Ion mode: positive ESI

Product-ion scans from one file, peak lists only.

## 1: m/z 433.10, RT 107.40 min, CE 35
416.24:100 414.98:48 322.84:26 320.99:23 388.91:19 433.50:17 362.88:14 362.07:12 413.61:11 210.87:10 358.87:10 377.13:10 319.14:10 427.76:9 363.91:8 365.63:8 315.17:7 290.93:7 428.98:7 392.04:7 418.00:7 368.97:7 253.12:6 311.27:6 373.31:6 387.79:6 290.01:6 389.77:5 339.34:5 407.71:5 312.02:5 366.42:4 410.05:4 375.37:4 208.91:4 345.67:4

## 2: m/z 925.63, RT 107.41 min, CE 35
911.80:100 909.39:42 779.95:40 837.00:27 850.06:26 913.26:25 859.07:25 482.52:23 908.51:23 763.51:21 781.31:21 727.03:21 837.97:20 854.54:20 862.85:20 803.20:20 756.21:19 523.84:18 644.41:18 810.73:18 839.08:17 747.67:16 861.39:16 574.36:16 859.97:15 915.21:15 842.97:14 771.12:14 813.83:13 714.73:13 795.86:13 739.56:13 781.91:12 758.81:12 783.78:12 721.14:11

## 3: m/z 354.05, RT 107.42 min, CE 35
313.14:100 336.20:94 283.16:81 330.84:57 309.93:54 310.90:50 337.22:48 279.25:47 335.10:44 354.09:41 279.91:39 282.25:38 326.98:29 342.29:29 327.89:28 311.87:27 351.56:27 344.92:26 227.76:24 348.33:24 301.01:24 329.01:22 289.45:20 329.84:20 287.41:17 296.17:17 281.49:16 326.07:15 317.67:15 300.25:14 264.49:13 202.85:13 173.03:13 294.06:13 325.00:12 181.03:12

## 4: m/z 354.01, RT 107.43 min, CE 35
335.41:100 336.36:65 283.26:52 354.00:44 311.05:44 286.07:38 330.77:34 279.24:33 279.89:33 308.94:31 344.87:30 296.10:30 312.27:27 287.26:24 313.22:23 348.48:20 282.18:19 309.98:18 337.36:14 294.04:14 351.29:14 325.50:14 349.11:14 326.12:13 292.00:13 241.47:13 328.81:13 293.06:13 239.01:13 266.15:12 347.23:12 207.85:11 267.99:11 346.51:11 231.88:10 297.08:10

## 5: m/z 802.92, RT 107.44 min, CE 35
787.29:100 790.17:68 789.05:62 784.71:61 783.63:49 782.82:45 788.29:39 560.94:38 785.53:37 791.55:34 786.23:33 740.77:24 496.44:21 482.54:19 711.69:17 739.27:15 758.29:14 590.19:14 439.79:14 725.08:13 726.14:11 710.94:11 743.61:11 658.57:10 714.67:9 735.47:9 712.72:9 646.46:9 730.39:8 723.54:8 737.65:8 691.06:8 792.86:8 732.92:7 425.98:7 664.58:7

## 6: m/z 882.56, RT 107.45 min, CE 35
864.79:100 861.87:10 866.60:3

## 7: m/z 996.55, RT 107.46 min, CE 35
926.30:100 802.49:96 978.34:92 704.17:85 983.76:73 858.79:62 870.24:61 856.74:51 707.57:49 693.59:49 981.07:49 626.04:43 913.84:40 860.24:40 325.97:38 988.37:37 935.75:34 932.15:33 482.94:29 859.52:29 851.89:28 726.90:26 951.82:25 933.57:25 824.26:25 758.86:24 979.04:24 763.80:23 973.69:22 912.67:22 821.67:19 779.16:18 767.77:17 806.82:16 930.02:15 676.06:15

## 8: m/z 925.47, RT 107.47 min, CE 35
780.47:100 909.81:68 837.33:58 912.06:56 758.54:41 859.69:40 907.53:35 781.42:34 812.29:33 910.87:33 715.22:30 813.58:27 838.25:26 739.56:24 619.41:23 805.64:23 711.31:23 779.24:22 843.41:21 658.48:21 759.46:20 803.11:20 659.33:20 849.81:18 854.26:18 771.50:17 880.77:17 913.24:16 845.60:16 641.14:15 864.60:14 762.09:13 569.71:13 855.04:13 767.16:13 683.36:13

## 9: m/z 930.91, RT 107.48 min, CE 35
758.69:100 858.61:85 854.16:72 770.42:69 759.64:62 915.81:48 859.31:48 845.54:45 918.69:44 917.92:41 911.67:40 771.09:32 913.39:31 916.85:28 914.18:23 818.50:21 666.34:21 849.69:20 741.56:20 590.46:20 379.80:20 846.57:19 854.91:19 885.60:19 844.73:19 861.55:19 866.97:18 795.06:18 850.36:17 779.13:17 740.69:17 643.37:16 864.10:16 640.44:15 870.96:14 860.01:14

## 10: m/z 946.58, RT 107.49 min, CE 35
933.38:100 931.37:96 930.71:87 928.10:70 926.39:52 932.14:43 929.91:41 928.77:39 714.65:12 934.09:12 779.94:11 861.53:11 759.55:9 865.77:9 758.58:8 760.74:7 880.73:7 640.96:7 885.07:6 883.17:6 831.22:6 818.85:5 908.37:5 902.30:5 824.73:5 879.80:5 874.12:5 871.80:5 735.72:5 664.71:5 793.86:5 763.95:5 751.31:5 772.98:5 875.92:5 936.06:5

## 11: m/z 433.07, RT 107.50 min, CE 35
416.15:100 415.23:94 433.16:78 323.04:65 320.92:54 353.39:38 407.57:26 389.04:24 210.94:23 362.86:22 377.20:21 414.62:20 390.04:19 319.08:19 406.61:16 365.59:16 361.51:16 363.91:13 417.18:13 360.72:12 344.38:11 208.98:10 401.06:10 420.86:10 390.85:10 371.66:9 223.15:9 409.87:9 318.09:9 367.54:8 386.37:8 315.20:8 235.15:8 388.27:8 277.09:8 212.87:8

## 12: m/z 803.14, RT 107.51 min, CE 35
787.88:100 790.20:67 789.15:57 786.01:48 785.10:44 784.11:34 786.95:27 711.29:26 560.90:23 782.82:23 791.52:18 482.53:18 496.47:16 740.27:15 739.41:13 733.20:12 589.56:12 546.83:11 561.54:11 714.63:10 781.47:9 741.18:9 758.83:9 721.30:8 741.94:8 737.89:8 590.48:7 732.15:7 737.12:7 757.35:7 439.80:7 758.16:7 734.47:6 425.78:6 646.75:6 666.24:6

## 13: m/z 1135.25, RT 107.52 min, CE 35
1118.58:100 1119.53:96 1116.18:80 1121.84:63 1117.60:52 1115.37:36 1116.93:34 1120.60:26 1068.26:23 1045.48:23 1071.72:21 932.67:21 1059.73:21 978.35:17 959.19:17 1070.64:16 977.22:15 934.03:15 1063.34:14 972.06:13 951.42:13 1065.21:12 1060.53:11 1046.51:11 1122.69:11 953.62:11 980.29:11 1114.47:10 865.46:10 836.81:10 1018.25:10 845.49:10 1129.11:10 1066.13:10 1043.61:9 979.36:9

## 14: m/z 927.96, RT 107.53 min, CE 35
854.42:100 858.64:73 911.53:71 762.68:48 758.55:46 859.41:46 779.88:44 913.24:38 780.56:37 845.68:26 771.44:25 837.02:24 781.42:22 759.62:20 714.93:19 915.74:17 696.70:17 846.76:17 837.76:15 380.01:13 659.17:13 866.57:12 908.02:11 590.60:11 856.59:10 658.11:10 741.46:9 819.45:9 640.30:8 849.97:8 847.64:8 740.46:8 850.60:8 705.92:8 818.71:8 855.62:8

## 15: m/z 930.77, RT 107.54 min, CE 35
858.72:100 758.68:76 770.30:65 854.27:43 911.19:34 844.80:31 845.72:31 583.70:30 740.35:29 912.39:29 776.32:26 859.68:26 640.45:25 918.88:24 915.84:22 918.01:22 759.59:21 855.15:21 741.40:21 370.86:19 779.82:17 850.30:17 738.22:17 794.86:16 916.86:15 643.40:14 666.64:12 914.36:12 862.86:12 861.55:11 871.79:10 661.71:10 913.19:10 771.14:10 849.28:9 808.66:9

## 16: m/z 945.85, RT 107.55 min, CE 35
930.04:100 930.93:95 927.22:87 933.06:61 931.91:52 928.27:50 929.10:45 925.85:33 866.95:14 830.61:12 933.92:12 780.87:12 779.57:10 901.71:10 701.39:9 876.23:9 727.87:8 883.79:7 880.52:6 664.52:6 859.71:6 882.45:6 714.90:5 855.57:5 832.70:5 878.46:5 921.37:5 881.72:5 740.03:5 673.80:5 691.05:4 646.39:4 836.54:4 815.86:4 748.59:4 870.04:4

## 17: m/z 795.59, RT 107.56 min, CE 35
779.97:100 778.16:51 783.78:42 780.97:39 560.93:32 775.84:30 714.43:24 725.38:24 775.10:23 640.95:23 705.95:21 720.65:18 752.71:18 589.63:16 379.91:15 782.67:14 423.40:14 665.64:13 710.71:12 706.84:12 727.70:12 569.03:10 674.42:9 702.58:9 634.41:9 661.13:9 781.99:9 551.19:8 558.23:8 607.99:7 402.77:7 681.22:7 496.76:7 425.93:7 613.51:7 646.59:7

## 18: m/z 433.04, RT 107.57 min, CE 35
415.27:100 322.99:88 433.27:75 416.27:70 320.97:61 414.33:50 423.99:34 366.08:31 363.91:31 377.17:28 388.03:24 347.32:21 344.93:21 278.20:18 285.22:18 213.08:17 241.34:16 388.95:16 407.77:16 318.98:15 210.83:15 279.36:15 176.87:15 389.85:15 343.58:14 372.68:14 373.43:13 362.34:13 361.12:13 375.68:13 412.72:12 301.81:12 306.65:12 406.80:11 384.34:11 265.27:11

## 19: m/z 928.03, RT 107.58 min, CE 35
858.95:100 758.53:75 780.47:67 854.79:49 854.14:48 762.28:47 911.54:44 759.62:29 781.26:29 380.01:28 714.89:26 837.25:26 845.67:26 912.83:25 658.39:20 836.56:19 882.37:17 914.68:16 771.40:16 849.72:16 858.13:15 913.54:14 740.74:14 696.67:14 818.91:13 640.27:12 763.15:12 867.12:12 779.64:12 661.55:12 915.79:11 760.71:11 847.53:11 850.76:11 846.63:10 908.74:9

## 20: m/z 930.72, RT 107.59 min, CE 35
918.33:100 915.06:74 913.61:57 916.72:55 758.67:55 854.54:54 759.47:47 640.04:44 911.16:39 850.52:38 795.13:37 925.63:36 866.63:32 885.66:30 714.68:29 917.66:28 860.59:28 688.73:27 816.17:26 560.83:25 911.88:25 858.72:25 912.90:24 722.48:24 601.94:24 730.03:23 840.81:23 862.69:23 780.41:23 870.44:20 817.33:20 793.70:19 847.26:19 657.82:17 760.68:17 609.18:16

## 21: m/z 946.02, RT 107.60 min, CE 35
930.62:100 933.06:67 932.13:61 928.41:28 927.21:25 929.52:24 860.71:12 926.20:11 933.89:11 811.56:9 780.25:8 836.78:8 883.43:8 880.13:7 784.27:7 878.39:7 781.33:6 885.82:5 830.65:5 667.84:5 601.51:5 865.88:5 711.04:5 881.24:5 714.79:5 865.07:4 615.95:4 856.77:4 793.66:4 870.06:4 758.62:4 938.04:3 877.28:3 637.61:3 887.44:3 727.09:3

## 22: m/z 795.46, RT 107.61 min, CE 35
777.72:100 780.30:76 775.03:58 733.66:29 775.68:29 731.79:24 714.71:23 752.56:22 657.92:22 412.41:18 587.53:17 655.67:15 530.36:15 622.97:14 778.51:13 730.89:12 619.37:11 333.59:11 624.66:11 540.97:10 669.19:9 590.64:9 586.80:9 738.50:9 681.81:8 750.83:8 560.92:7 568.75:7 376.58:7 636.75:7 728.45:7 685.43:7 345.15:7 620.70:7 639.16:6 514.52:6

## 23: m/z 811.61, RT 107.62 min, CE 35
798.12:100 795.53:93 796.42:93 799.44:63 793.53:47 792.47:40 794.28:35 797.41:31 747.03:26 791.33:26 766.46:17 748.82:15 749.98:15 560.76:12 800.27:11 482.55:11 696.07:10 589.41:10 745.97:9 740.69:9 590.25:9 739.36:8 551.82:8 702.54:8 727.76:7 496.31:7 743.55:7 697.27:7 728.77:7 698.33:7 561.42:6 686.49:6 425.86:6 575.07:6 744.30:6 737.81:6

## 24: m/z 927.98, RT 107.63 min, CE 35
858.92:100 854.67:77 911.74:63 780.55:56 758.62:43 759.60:24 781.32:23 762.88:21 913.11:20 853.98:20 771.32:18 379.90:17 845.52:17 837.26:16 847.50:15 762.12:14 658.24:14 916.02:13 849.87:13 846.49:13 882.39:12 819.07:11 714.77:10 914.35:10 715.68:9 838.02:9 836.64:8 850.69:8 856.33:8 601.52:7 705.81:7 779.47:7 649.28:7 740.55:7 661.52:7 857.84:7

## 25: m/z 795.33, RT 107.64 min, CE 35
780.90:100 752.74:84 706.20:64 710.66:54 782.00:52 779.65:48 731.98:48 778.00:46 661.07:41 379.75:40 714.53:33 777.17:32 730.59:31 631.36:28 636.38:28 703.24:25 723.49:25 251.11:24 481.25:22 555.27:21 734.01:20 624.95:18 640.62:18 785.70:18 423.54:17 526.71:16 577.97:16 580.26:16 319.26:15 646.45:14 622.33:14 758.74:14 627.46:13 540.92:13 788.37:13 666.25:13

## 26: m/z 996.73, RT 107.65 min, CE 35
983.67:100 978.01:83 865.17:45 980.54:43 979.59:39 981.46:34 840.65:23 904.85:23 976.85:20 911.42:19 752.00:19 928.68:18 913.24:17 550.16:15 666.41:15 877.09:15 978.79:13 916.46:13 878.63:12 641.18:12 925.74:11 879.77:11 869.62:11 489.09:11 534.44:10 807.87:9 392.08:9 785.55:9 832.53:9 987.49:9 381.30:9 934.82:8 667.43:7 750.45:7 845.49:7 912.33:7

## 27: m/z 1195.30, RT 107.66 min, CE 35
1177.55:100 1130.98:45 1000.24:36 961.21:34 1178.19:31 945.28:29 1017.27:24 1083.55:21 1179.90:21 742.54:21 687.62:20 1081.49:19 943.49:18 831.15:14 1064.74:14 837.32:14 762.59:13 1079.26:13 814.18:12 773.67:11 895.42:10 911.24:9 946.86:8 1120.87:7 1048.74:7 1150.87:5 828.64:5 1005.82:5 1080.61:4 782.92:4 1122.55:4 1072.05:4 1046.80:3 688.68:2 1013.71:2 478.30:2

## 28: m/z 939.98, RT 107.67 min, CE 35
924.58:100 926.51:56 921.98:55 927.55:36 923.47:36 925.61:25 919.95:24 921.24:22 758.51:16 863.74:12 788.35:10 895.38:10 878.48:9 697.12:8 869.25:8 876.81:8 929.24:7 775.19:7 849.27:7 870.59:6 861.21:6 759.73:6 825.82:5 862.62:5 714.52:5 803.71:5 876.06:5 857.37:5 748.82:5 872.75:4 915.53:4 765.17:4 770.39:4 846.30:4 859.69:4 737.50:4

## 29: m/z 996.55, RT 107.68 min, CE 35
984.68:100 927.85:69 904.69:62 979.04:62 813.16:41 978.24:33 882.02:32 816.48:32 923.21:31 675.60:30 981.64:30 915.52:29 870.28:28 876.99:27 638.78:26 977.22:26 761.68:25 705.61:25 980.84:24 841.34:23 757.49:23 933.78:20 845.68:20 339.56:20 783.50:19 734.43:19 684.40:19 740.04:18 908.57:18 620.41:18 854.35:17 970.10:17 755.22:17 472.30:16 837.53:16 665.93:16

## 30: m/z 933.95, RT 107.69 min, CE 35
915.64:100 916.79:65 889.78:40 920.90:25 759.67:22 922.47:21 862.31:20 919.10:18 867.74:17 917.85:17 699.43:16 742.85:13 812.58:12 868.69:11 715.04:11 758.66:11 780.97:10 819.60:10 914.64:9 860.70:9 869.66:9 873.00:9 408.22:9 889.03:9 846.69:8 871.24:8 681.76:7 919.95:7 857.64:7 856.83:7 567.38:7 766.88:7 590.47:7 855.51:6 573.52:6 780.19:6
